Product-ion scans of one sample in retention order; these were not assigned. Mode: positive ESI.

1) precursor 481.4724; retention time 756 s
310.1212 <67> 355.1945 <999> 356.1943 <216> 357.2216 <50> 406.2278 <31> 407.1545 <102> 409.1729 <64> 427.1527 <20> 461.0748 <30> 462.2633 <43> 463.2022 <62> 464.2433 <30>

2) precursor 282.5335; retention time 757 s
109.0969 <101> 111.1374 <70> 121.0871 <79> 125.0938 <45> 135.0726 <112> 137.1308 <61> 149.1509 <161> 151.1215 <62> 163.1474 <140> 165.1011 <73> 167.1424 <42> 177.1492 <110> 184.1270 <33> 191.1107 <62> 247.2039 <999> 248.2404 <182> 265.2050 <801> 266.2346 <110>

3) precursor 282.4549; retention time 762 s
111.1361 <117> 121.1102 <156> 123.0696 <126> 135.1033 <226> 137.0852 <118> 139.0862 <168> 149.1150 <150> 153.1286 <131> 163.1366 <210> 165.1365 <187> 177.1339 <116> 245.2072 <398> 247.1848 <890> 248.2183 <145> 263.2335 <999> 264.2313 <264> 265.2195 <873> 266.2231 <124>

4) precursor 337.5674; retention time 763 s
170.9566 <553> 172.9544 <185> 184.9695 <532> 188.9377 <280> 198.9645 <212> 210.9615 <266> 212.9734 <324> 225.0040 <997> 226.0096 <297> 226.9831 <357> 232.9698 <225> 235.0473 <187> 238.9966 <999> 240.0166 <239> 240.9532 <278> 243.0240 <216> 253.0168 <302> 267.0012 <401>

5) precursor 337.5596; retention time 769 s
170.9841 <370> 184.9861 <351> 188.9469 <275> 198.9729 <189> 209.0119 <161> 211.0597 <111> 212.9954 <144> 223.0411 <114> 225.0105 <664> 226.1210 <113> 227.0285 <107> 229.0211 <105> 235.0308 <109> 238.9948 <999> 241.0813 <92> 242.9577 <104> 253.0431 <361> 267.0589 <126>

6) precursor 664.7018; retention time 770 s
332.0410 <59> 333.1807 <68> 334.1199 <582> 335.0957 <180> 336.1900 <40> 377.1452 <62> 495.2960 <176> 496.2542 <92> 551.3169 <644> 552.2681 <247> 553.3655 <62> 607.3402 <999> 608.3433 <401> 609.3270 <65> 627.2555 <70> 645.2568 <98> 647.2393 <95> 647.5485 <50>

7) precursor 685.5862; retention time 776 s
347.2690 <284> 403.1508 <541> 413.1086 <369> 413.3422 <445> 541.3711 <829> 542.4159 <258> 647.3393 <468> 649.4172 <618> 650.3075 <251> 664.5947 <280> 665.3869 <999> 665.6285 <422> 666.2533 <514> 666.6434 <527> 667.1116 <281> 667.3604 <635> 668.3460 <439> 683.3777 <341>

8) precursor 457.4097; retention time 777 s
184.1498 <32> 212.2302 <218> 279.2534 <43> 290.1660 <25> 310.3880 <54> 314.9648 <31> 366.4107 <999> 376.1623 <125> 397.3715 <94> 398.3550 <57> 412.1302 <25> 415.0693 <24> 437.3857 <66> 439.1491 <45> 439.3217 <30> 440.3321 <31> 441.0994 <35> 447.7053 <26>

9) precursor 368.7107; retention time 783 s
153.9280 <62> 159.1074 <70> 171.0754 <65> 173.0531 <62> 227.0524 <113> 232.0222 <77> 233.0102 <61> 259.1343 <70> 267.1037 <133> 271.2189 <78> 310.0853 <97> 313.2060 <172> 323.2357 <549> 324.2386 <111> 325.2468 <80> 333.2716 <115> 351.2623 <999> 352.1481 <219>

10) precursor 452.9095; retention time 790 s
172.1980 <53> 173.0293 <20> 184.1489 <29> 309.1346 <64> 310.3612 <71> 311.3889 <37> 312.3752 <999> 313.3704 <224> 314.3694 <52> 325.0905 <51> 337.1239 <41> 411.1975 <116> 413.1575 <61> 430.9738 <21> 432.7038 <25> 433.8849 <26> 434.2755 <21>

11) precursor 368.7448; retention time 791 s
149.1156 <170> 185.1049 <235> 188.8992 <219> 190.2094 <207> 207.0842 <225> 212.1403 <223> 257.9955 <204> 313.2508 <196> 319.1165 <207> 323.1348 <389> 325.1972 <377> 327.1379 <225> 329.2593 <339> 336.2095 <217> 337.1265 <199> 350.2642 <461> 351.2416 <999> 352.1765 <348>

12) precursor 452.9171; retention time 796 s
184.1993 <61> 309.1071 <51> 310.3655 <132> 312.3687 <999> 313.3422 <209> 314.3400 <37> 325.0656 <32> 339.1252 <36> 411.0516 <22> 433.4182 <22> 435.3435 <30>

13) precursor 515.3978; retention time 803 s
235.9920 <41> 262.9906 <43> 307.2094 <41> 347.2820 <77> 395.3304 <999> 396.3551 <228> 402.2094 <65> 411.3036 <47> 435.3470 <244> 436.2679 <96> 455.1897 <122> 470.3434 <42> 476.0321 <56> 478.2554 <51> 496.3835 <41> 497.3474 <76> 506.7757 <47> 513.4296 <48>

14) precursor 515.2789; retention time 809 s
228.1517 <72> 229.2620 <79> 256.2773 <322> 257.2307 <289> 283.2659 <277> 284.2205 <316> 285.2984 <85> 312.1245 <62> 347.2518 <93> 395.2686 <999> 396.2695 <278> 435.3240 <318> 436.3488 <64> 481.2752 <65> 493.5675 <59> 495.3037 <66> 496.2045 <58> 497.2840 <85>

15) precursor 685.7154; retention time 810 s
331.1336 <273> 347.2578 <386> 391.2695 <245> 403.2225 <660> 405.0741 <234> 413.3002 <271> 429.3391 <324> 541.3902 <999> 542.2676 <242> 647.3198 <290> 648.5070 <355> 649.3661 <535> 651.2274 <363> 651.4540 <216> 665.5303 <302> 665.7760 <217> 666.5547 <371> 668.2944 <315>

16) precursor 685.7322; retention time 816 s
221.1599 <246> 347.2582 <210> 403.1723 <406> 409.2831 <174> 413.2828 <282> 503.8863 <173> 504.3015 <479> 504.8453 <300> 505.2356 <192> 541.4045 <677> 647.4183 <372> 665.6058 <999> 666.3405 <569> 666.5711 <291> 667.5004 <314> 668.3637 <201> 668.6729 <260> 683.3689 <325>

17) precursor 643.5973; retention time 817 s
303.0897 <94> 307.1122 <999> 308.1473 <338> 309.8344 <80> 359.2773 <123> 363.0792 <154> 363.3009 <120> 471.3264 <93> 515.3925 <128> 598.3989 <107> 607.4225 <102> 623.1163 <123> 623.6620 <227> 624.3141 <154> 624.6596 <92> 625.3146 <198> 627.3571 <106> 641.3056 <93>

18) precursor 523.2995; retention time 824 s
268.2554 <887> 300.2165 <189> 365.1722 <296> 377.2369 <156> 445.1818 <183> 451.3410 <168> 461.3434 <206> 463.2916 <999> 464.2867 <364> 465.2238 <165> 475.2276 <211> 491.2406 <170> 502.9098 <189> 503.1711 <158> 503.3978 <214> 504.3293 <376> 506.2285 <304> 507.4044 <200>

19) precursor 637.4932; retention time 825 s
321.2447 <157> 337.1703 <147> 339.2356 <480> 340.2067 <95> 463.2957 <115> 493.3777 <54> 590.3440 <68> 601.3444 <573> 602.3284 <237> 603.2297 <999> 604.2075 <249> 605.4207 <52> 617.3749 <92> 618.4285 <60> 619.3911 <155> 620.4457 <60> 633.2290 <63> 635.2249 <129>

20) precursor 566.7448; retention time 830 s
254.0747 <39> 267.0422 <39> 341.2733 <680> 342.3719 <171> 359.1797 <39> 385.7297 <53> 386.2375 <136> 386.7809 <45> 387.2523 <999> 387.7396 <317> 388.2261 <594> 388.7359 <97> 389.2082 <61> 415.8975 <30> 433.1938 <50> 507.1566 <68> 509.2113 <45> 547.2933 <31>

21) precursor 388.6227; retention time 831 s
122.9906 <42> 185.1133 <743> 186.0793 <54> 232.9280 <79> 238.9789 <45> 240.9876 <67> 248.9848 <65> 249.2281 <71> 254.1382 <416> 255.0576 <158> 256.0664 <69> 267.1476 <122> 275.7721 <37> 285.2536 <37> 311.2094 <40> 341.2940 <999> 342.2744 <180> 363.9601 <41>

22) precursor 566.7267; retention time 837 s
312.2613 <206> 341.3008 <962> 342.3729 <320> 385.6616 <238> 386.2941 <334> 387.2115 <999> 387.7699 <545> 388.2781 <311> 469.0810 <222> 507.1767 <290> 511.0634 <186> 519.3264 <277> 521.3698 <232> 522.2904 <193> 547.2920 <689> 548.3663 <355> 549.2891 <373> 551.3787 <204>

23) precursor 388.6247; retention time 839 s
185.0996 <992> 232.9962 <127> 240.9683 <184> 247.0962 <109> 254.1022 <434> 255.1187 <160> 263.0966 <217> 265.1156 <125> 267.1780 <113> 268.1713 <168> 277.0939 <94> 303.1718 <98> 305.1302 <253> 319.2226 <110> 331.1881 <138> 341.2838 <999> 342.2732 <344> 361.1219 <108>

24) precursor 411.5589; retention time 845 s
173.0428 <150> 175.0914 <151> 191.0385 <215> 231.0778 <185> 251.1127 <135> 267.1548 <301> 269.1283 <676> 271.0888 <161> 285.1436 <999> 286.1427 <156> 287.1334 <723> 288.1680 <212> 309.1644 <143> 341.1741 <486> 342.1732 <146> 353.2427 <246> 393.2896 <806> 394.2841 <154>

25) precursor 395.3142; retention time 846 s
197.1318 <126> 209.1095 <82> 213.1611 <107> 251.1257 <254> 252.2050 <79> 253.1030 <96> 269.1562 <351> 271.1373 <131> 283.2010 <154> 293.2168 <307> 294.1836 <121> 297.1342 <96> 307.2385 <211> 311.2010 <903> 312.1837 <270> 325.2170 <141> 377.2989 <999> 378.2289 <189>

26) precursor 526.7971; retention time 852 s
270.2814 <999> 271.3126 <123> 282.2662 <104> 300.2865 <159> 301.2570 <27> 508.5318 <65> 509.5269 <30>

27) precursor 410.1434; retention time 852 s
133.0626 <110> 147.1341 <48> 189.0606 <184> 217.0812 <67> 229.0993 <126> 243.0394 <93> 257.1295 <66> 267.1083 <92> 269.0197 <51> 283.1163 <182> 285.1317 <999> 286.1425 <197> 311.1090 <59> 312.1565 <50> 321.1781 <62> 339.2126 <233> 392.2716 <53> 393.2427 <108>

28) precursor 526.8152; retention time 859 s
270.2706 <999> 271.2674 <130> 282.2484 <65> 283.3485 <51> 300.2861 <190> 301.2938 <46> 327.1431 <69> 481.3088 <25> 484.1246 <36> 491.3262 <30> 503.6552 <23> 504.2009 <21> 508.3475 <47> 509.4296 <50>

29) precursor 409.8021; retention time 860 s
190.0370 <202> 242.1096 <413> 267.1108 <244> 283.1351 <600> 285.1226 <999> 286.1684 <197> 288.9938 <181> 295.2621 <195> 296.1135 <220> 297.1404 <272> 298.1491 <480> 325.2362 <252> 335.1593 <446> 338.1853 <278> 339.1371 <385> 352.1491 <172> 391.2411 <691> 392.3018 <360>

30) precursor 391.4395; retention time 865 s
113.1425 <51> 149.0107 <999> 149.9773 <102> 166.9969 <319> 168.0667 <30> 195.0957 <24> 260.2550 <30> 260.7384 <49> 263.0612 <20> 267.1090 <24> 278.2603 <38> 279.0640 <273> 375.3398 <24>

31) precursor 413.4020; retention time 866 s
171.0223 <131> 188.9587 <143> 217.1026 <50> 226.7956 <83> 232.9611 <59> 271.0974 <46> 286.1822 <48> 301.0570 <999> 302.0853 <67> 313.2448 <55> 338.1647 <51> 341.1519 <82> 385.2291 <54> 393.2192 <149> 394.2322 <120> 395.3273 <203> 396.2668 <69> 396.9290 <51>

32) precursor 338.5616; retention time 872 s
107.0256 <55> 109.0507 <75> 125.1107 <59> 135.0513 <136> 149.0765 <84> 151.1931 <70> 153.0829 <54> 163.2068 <130> 205.1265 <56> 207.2121 <104> 212.1146 <49> 240.1615 <67> 268.2565 <89> 282.2021 <59> 303.2537 <923> 304.2886 <217> 321.3015 <999> 322.3307 <214>

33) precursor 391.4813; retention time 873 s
149.0161 <999> 167.0182 <288> 185.0686 <75> 199.1396 <64> 235.0866 <93> 237.1173 <77> 251.0885 <73> 253.0771 <72> 263.1212 <83> 267.0861 <64> 268.1161 <251> 269.2554 <73> 275.1423 <138> 279.0147 <344> 293.0488 <97> 307.2004 <70> 333.1908 <104> 347.3012 <79>

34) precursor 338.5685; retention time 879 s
107.0718 <51> 135.0953 <128> 149.1490 <133> 151.1536 <65> 163.1989 <75> 177.1613 <80> 191.1723 <92> 205.1518 <79> 212.1906 <50> 221.1705 <52> 233.2146 <62> 240.1045 <49> 254.1781 <84> 268.2932 <63> 303.2773 <974> 304.3457 <203> 321.2867 <999> 322.2669 <120>

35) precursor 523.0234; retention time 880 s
205.1469 <40> 249.1156 <37> 268.2448 <40> 270.2881 <802> 271.2511 <106> 283.2340 <75> 298.2953 <999> 299.3484 <106> 321.1467 <38> 384.1779 <35> 449.1801 <42> 463.3969 <36> 487.3462 <36> 500.2411 <39> 503.3704 <36> 505.2489 <109> 506.0217 <50> 506.3598 <40>

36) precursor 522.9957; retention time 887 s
270.2827 <664> 271.2580 <261> 298.3242 <999> 299.3275 <120> 300.1369 <113> 349.2134 <103> 475.2419 <95> 476.4304 <99> 477.2724 <133> 480.2100 <201> 481.2225 <109> 489.2488 <124> 490.4218 <140> 503.2707 <116> 504.0892 <100> 504.4183 <203> 505.3439 <226> 506.3637 <194>

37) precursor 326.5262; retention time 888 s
165.0343 <26> 186.2309 <999> 238.8409 <26> 239.2189 <78> 240.1411 <35> 267.1299 <38> 269.1334 <65> 276.0843 <30> 282.2389 <23> 283.2857 <23> 294.1660 <30> 296.1088 <35> 304.1417 <29> 307.2159 <23> 308.2675 <39> 312.6692 <26> 315.1465 <24> 316.1851 <35>

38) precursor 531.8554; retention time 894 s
195.0754 <999> 221.1822 <187> 229.0928 <167> 251.0925 <563> 252.1474 <171> 335.1577 <238> 337.2390 <269> 349.0764 <840> 349.2201 <194> 359.1818 <332> 376.1913 <184> 444.1802 <176> 446.4904 <196> 490.2820 <289> 494.3095 <189> 495.2896 <212> 513.3631 <419> 515.2444 <460>

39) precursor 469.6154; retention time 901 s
216.0313 <112> 219.2719 <131> 241.9726 <170> 270.2256 <999> 274.9282 <155> 283.0350 <210> 284.0425 <115> 286.3029 <122> 354.8986 <124> 359.3147 <157> 398.1155 <136> 424.1812 <151> 450.0846 <158> 450.3004 <115> 451.4088 <246> 451.8970 <153> 461.2093 <238> 467.2409 <112>

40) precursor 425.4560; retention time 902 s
178.1468 <130> 209.0948 <226> 223.2404 <226> 228.0879 <129> 228.9730 <209> 257.1468 <193> 265.0847 <345> 309.2501 <114> 319.1419 <144> 389.1029 <243> 390.1180 <219> 391.3012 <139> 393.0511 <117> 393.2659 <272> 405.2701 <173> 406.9515 <196> 407.2725 <999> 408.1332 <268>

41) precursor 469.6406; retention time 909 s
228.8655 <131> 241.9933 <656> 283.0844 <884> 327.1512 <174> 329.2002 <128> 334.2526 <150> 395.3423 <216> 400.7096 <199> 402.8933 <218> 422.2657 <134> 425.2347 <391> 427.1609 <228> 448.2299 <362> 450.1320 <159> 450.4826 <275> 451.2360 <999> 452.3333 <160> 453.3242 <137>

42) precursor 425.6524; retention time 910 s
125.0965 <137> 209.1029 <135> 228.1173 <602> 229.1561 <182> 239.1205 <282> 299.1607 <156> 301.1359 <146> 365.0652 <170> 367.1323 <286> 380.1837 <132> 389.2309 <144> 391.2139 <304> 393.2318 <173> 406.3834 <131> 406.8323 <158> 407.1847 <999> 408.0363 <235> 409.2523 <152>

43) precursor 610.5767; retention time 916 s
268.9271 <178> 269.8900 <29> 270.9095 <21> 284.9547 <83> 355.0162 <999> 356.0351 <268> 357.0426 <152> 373.0837 <23>

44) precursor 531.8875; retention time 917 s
195.1032 <999> 251.0889 <903> 297.2272 <205> 311.3621 <218> 337.2416 <479> 339.2219 <240> 349.1202 <591> 349.2342 <140> 350.2136 <330> 359.2477 <384> 361.1893 <146> 483.4611 <158> 489.2770 <173> 501.3467 <202> 502.3483 <224> 512.3959 <260> 513.4087 <247> 515.2494 <252>

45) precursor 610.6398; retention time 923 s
268.9321 <135> 269.9421 <62> 270.9205 <43> 284.9220 <67> 285.9813 <28> 355.0178 <999> 356.0257 <347> 357.0131 <140> 371.0378 <25>

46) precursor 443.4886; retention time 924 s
261.1617 <999> 299.0720 <199> 301.1263 <215> 306.7834 <312> 315.2411 <224> 316.1328 <307> 337.1754 <169> 355.1956 <337> 389.0060 <183> 391.2610 <318> 397.2749 <223> 399.2562 <196> 400.3146 <213> 407.2725 <251> 417.2216 <800> 424.3156 <274> 425.2288 <517> 426.0566 <252>

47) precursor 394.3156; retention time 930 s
134.1015 <999> 135.0986 <85> 173.0348 <90> 251.1111 <24> 252.1528 <23> 282.2050 <83> 308.2195 <40> 322.2336 <277> 323.2344 <332> 324.2137 <63>

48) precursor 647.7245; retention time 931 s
335.1968 <139> 337.2814 <999> 338.2589 <181> 339.2624 <820> 340.2157 <230> 413.2872 <136> 489.3138 <72> 515.2925 <147> 515.7988 <109> 516.3690 <171> 516.7906 <94> 517.2763 <65> 517.7665 <69> 599.5340 <123> 601.4661 <298> 602.5338 <157> 617.3729 <69> 619.4712 <96>

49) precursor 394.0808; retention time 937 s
134.0921 <123> 199.0826 <94> 209.0778 <52> 211.1360 <80> 225.0918 <53> 227.1832 <49> 251.1746 <77> 267.1667 <265> 268.1461 <999> 269.1420 <416> 270.1933 <76> 283.1776 <62> 291.1384 <55> 309.1810 <51> 322.1525 <53> 323.2013 <82> 335.2103 <128> 375.2757 <97>

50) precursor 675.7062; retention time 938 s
221.0158 <28> 257.1644 <34> 263.0554 <146> 285.0315 <41> 335.1899 <64> 336.1325 <34> 337.1453 <36> 407.3759 <35> 419.1425 <619> 420.1984 <61> 497.3475 <24> 541.3221 <999> 542.3356 <255> 615.4470 <34> 655.3179 <57> 655.5380 <31> 669.8670 <28> 673.5363 <21>

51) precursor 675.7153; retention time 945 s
263.0829 <199> 335.1031 <358> 335.3208 <198> 336.0857 <230> 337.1443 <225> 339.1801 <302> 392.1571 <152> 393.2130 <232> 407.1946 <158> 419.1536 <999> 420.1119 <311> 463.1621 <168> 541.3579 <946> 563.3011 <425> 573.4521 <170> 638.3589 <167> 657.3121 <160> 673.4354 <174>

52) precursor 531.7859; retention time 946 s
195.0716 <999> 236.9786 <84> 251.0561 <433> 311.1531 <91> 337.2859 <219> 338.1744 <64> 349.0764 <380> 350.1784 <104> 359.2033 <192> 419.2989 <66> 461.2093 <64> 473.3965 <67> 485.1944 <76> 489.1262 <64> 499.3406 <125> 500.3217 <85> 501.4230 <95> 513.2052 <68>

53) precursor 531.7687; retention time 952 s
195.0630 <999> 196.0441 <82> 229.1542 <53> 251.1126 <441> 333.0843 <68> 337.2790 <150> 339.1406 <112> 349.1486 <389> 351.2193 <49> 359.2417 <188> 404.1894 <49> 477.4784 <59> 485.2861 <48> 487.2776 <59> 489.3644 <60> 513.2957 <120> 514.3594 <66> 515.3677 <78>

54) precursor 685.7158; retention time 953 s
430.0196 <248> 431.2689 <538> 489.2556 <218> 513.4060 <254> 515.3151 <541> 543.1177 <215> 615.5201 <999> 616.4437 <633> 617.5057 <274> 638.4907 <298> 647.3596 <252> 651.4758 <356> 668.3609 <307> 675.3745 <260> 679.6019 <259> 680.4282 <331> 681.4503 <261> 683.4275 <269>

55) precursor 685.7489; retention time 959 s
310.1784 <472> 345.3383 <700> 349.1946 <598> 405.1043 <372> 427.2718 <465> 429.0137 <389> 545.2970 <653> 546.7489 <850> 615.4651 <999> 616.3533 <524> 617.5201 <760> 618.4460 <632> 620.8666 <363> 647.5370 <707> 651.4221 <534> 666.1801 <433> 666.5517 <458> 683.3033 <486>

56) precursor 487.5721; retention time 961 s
223.0327 <56> 305.0729 <999> 337.2778 <104> 413.2200 <86> 415.1533 <56> 416.2883 <58> 440.3428 <53> 441.1825 <59> 443.1398 <68> 445.2988 <57> 446.2883 <57> 454.2406 <61> 467.4760 <72> 468.2426 <59> 469.3613 <68> 470.4348 <54> 471.1969 <102> 485.3804 <78>

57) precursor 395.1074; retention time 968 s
134.0846 <85> 173.0950 <107> 211.1617 <111> 229.1642 <108> 241.1238 <99> 243.1819 <80> 251.1513 <128> 255.2072 <77> 268.1357 <96> 269.1607 <999> 270.1785 <169> 271.2265 <168> 311.1587 <241> 323.1761 <86> 325.2002 <139> 337.2697 <116> 375.2489 <78> 377.3121 <295>

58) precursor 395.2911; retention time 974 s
134.1349 <380> 173.0476 <169> 177.0934 <148> 215.1206 <141> 227.1725 <136> 251.0913 <193> 268.1679 <768> 269.1542 <999> 282.3047 <279> 283.1456 <140> 284.2925 <140> 293.1819 <133> 311.1844 <197> 323.2030 <263> 337.2650 <155> 375.3183 <161> 376.8523 <192> 377.3078 <699>

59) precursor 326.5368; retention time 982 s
109.0867 <22> 144.9940 <22> 158.9262 <34> 186.2109 <999> 187.1929 <43> 221.1502 <21> 225.1850 <35> 239.1253 <46> 240.1886 <23> 253.1155 <21> 269.1024 <68> 310.3800 <22>

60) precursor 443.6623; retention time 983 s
226.8604 <304> 261.0845 <999> 262.1707 <123> 275.7489 <126> 305.1089 <109> 306.8255 <301> 308.8480 <231> 315.1424 <272> 316.1969 <469> 316.3838 <89> 375.6781 <107> 385.0217 <148> 399.2042 <114> 400.1187 <162> 424.2689 <106> 425.3317 <124> 426.0119 <215> 427.4435 <198>

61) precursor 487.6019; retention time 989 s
220.8397 <89> 245.0497 <98> 261.0960 <96> 305.0945 <999> 306.0657 <87> 345.0262 <82> 371.2022 <136> 391.6852 <121> 403.1506 <84> 413.1398 <365> 431.1943 <111> 431.4972 <122> 441.2137 <128> 469.3495 <178> 470.7635 <107> 471.3293 <164> 478.2107 <96> 484.3873 <81>

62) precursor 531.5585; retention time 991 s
195.0604 <999> 251.0966 <460> 272.1390 <91> 311.2054 <105> 337.1781 <137> 339.3276 <127> 349.1358 <695> 349.2539 <87> 350.1832 <92> 362.7163 <146> 441.1637 <100> 471.3116 <126> 485.4517 <165> 489.2810 <93> 511.3541 <126> 513.2759 <190> 515.3380 <98> 529.3812 <239>

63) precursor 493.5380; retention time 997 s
269.0961 <142> 381.2577 <999> 382.2471 <198> 383.2446 <22>

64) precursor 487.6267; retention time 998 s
189.0962 <84> 269.1093 <141> 289.9986 <70> 302.0531 <62> 305.0621 <999> 310.0844 <95> 331.0305 <111> 333.2408 <79> 344.9724 <80> 360.1877 <114> 413.0553 <59> 414.1798 <98> 420.7699 <90> 439.3184 <64> 452.3033 <115> 457.1507 <80> 457.4512 <78> 468.2837 <113>

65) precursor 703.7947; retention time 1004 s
263.0619 <208> 349.2706 <45> 391.2502 <48> 419.2856 <531> 420.1557 <73> 443.4608 <48> 468.3989 <45> 566.4595 <51> 568.7095 <79> 569.3523 <999> 570.3877 <367> 635.4679 <75> 636.3990 <54> 641.4323 <53> 674.9635 <48> 685.3312 <64> 685.6823 <55> 686.3960 <76>

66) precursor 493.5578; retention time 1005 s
196.1332 <23> 242.0483 <32> 269.1518 <129> 335.1430 <24> 337.0829 <30> 352.6920 <23> 381.2351 <999> 382.2350 <185> 452.3685 <36> 473.6961 <23> 474.3244 <23> 475.3594 <37> 485.3144 <29> 489.7904 <30> 490.3532 <24>

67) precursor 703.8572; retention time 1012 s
263.0842 <166> 313.2599 <365> 339.2792 <999> 340.2728 <229> 419.1617 <328> 529.3237 <174> 532.3199 <123> 534.3036 <113> 569.3225 <387> 577.3632 <209> 630.3140 <111> 649.3181 <112> 649.9595 <112> 650.3765 <123> 679.4022 <180> 683.7369 <189> 684.3110 <185> 695.7729 <111>

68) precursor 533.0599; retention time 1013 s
195.0491 <885> 196.0584 <76> 251.0856 <463> 252.1235 <75> 265.1758 <50> 295.2717 <43> 339.2545 <220> 340.2197 <56> 349.1268 <235> 350.0934 <40> 361.2114 <73> 482.2574 <37> 485.1751 <44> 488.6804 <39> 515.2802 <56> 516.3276 <51> 521.6184 <43> 531.3126 <999>

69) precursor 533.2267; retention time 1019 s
195.0511 <999> 195.9910 <74> 251.0900 <383> 287.0749 <37> 339.3338 <243> 340.2626 <66> 349.1201 <191> 350.2391 <38> 361.2574 <163> 362.9595 <35> 423.2439 <40> 485.3221 <38> 495.8657 <42> 513.3863 <33> 514.4142 <34> 515.0217 <35> 517.3619 <37> 531.3090 <985>

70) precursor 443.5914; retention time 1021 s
220.9077 <60> 226.1825 <64> 226.8945 <85> 261.1244 <999> 262.2033 <61> 283.2389 <52> 300.0846 <63> 306.8069 <209> 308.7992 <135> 315.1850 <142> 316.1558 <128> 328.1468 <72> 333.1963 <66> 397.4396 <74> 398.2294 <69> 423.3940 <69> 424.4405 <57> 425.2289 <106>

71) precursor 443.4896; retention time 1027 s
226.8427 <127> 261.0844 <999> 275.0842 <63> 305.2039 <57> 306.8665 <342> 308.7647 <125> 315.1637 <237> 316.1401 <158> 329.1370 <79> 374.7552 <109> 396.1157 <66> 399.2547 <167> 407.2550 <99> 410.3345 <53> 425.2343 <81> 425.4341 <54> 427.2204 <157> 441.4212 <80>

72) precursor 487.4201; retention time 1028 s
261.0683 <52> 283.3561 <111> 305.1147 <999> 306.0920 <71> 320.2415 <63> 356.2199 <61> 399.1976 <56> 413.1540 <137> 414.1588 <68> 427.2594 <52> 429.2499 <60> 439.3614 <97> 442.3511 <85> 443.1663 <75> 468.3097 <70> 469.4054 <85> 471.3155 <82> 485.3554 <101>

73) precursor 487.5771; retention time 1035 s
227.0479 <64> 285.2102 <97> 305.1309 <999> 306.1129 <89> 310.2101 <58> 359.1280 <129> 371.1721 <129> 413.2032 <200> 417.9863 <59> 428.2405 <61> 429.2853 <66> 431.1742 <117> 440.2093 <72> 445.2280 <62> 466.4297 <55> 468.2783 <75> 469.2410 <61> 470.3031 <131>

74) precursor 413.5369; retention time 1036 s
217.0337 <317> 227.0076 <280> 233.0386 <299> 235.0524 <297> 241.0353 <287> 244.9943 <722> 246.9812 <310> 255.0388 <206> 258.9883 <999> 272.9837 <477> 284.9583 <178> 287.0216 <657> 301.0731 <495> 315.0958 <286> 371.0942 <321> 393.2771 <150> 395.1548 <379> 396.1995 <167>

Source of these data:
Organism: Fungi
MS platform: amaZon X
Preparation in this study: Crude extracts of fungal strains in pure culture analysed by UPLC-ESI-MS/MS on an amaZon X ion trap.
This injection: method: UPLC-ESI-MS/MS, amaZon X; material: crude extract of pure fungal culture; setting: root endosphere isolate
Project: Metabolomics-based chemotaxonomy of root endophytic fungi - UPLC-ESI-MS/MS dataset
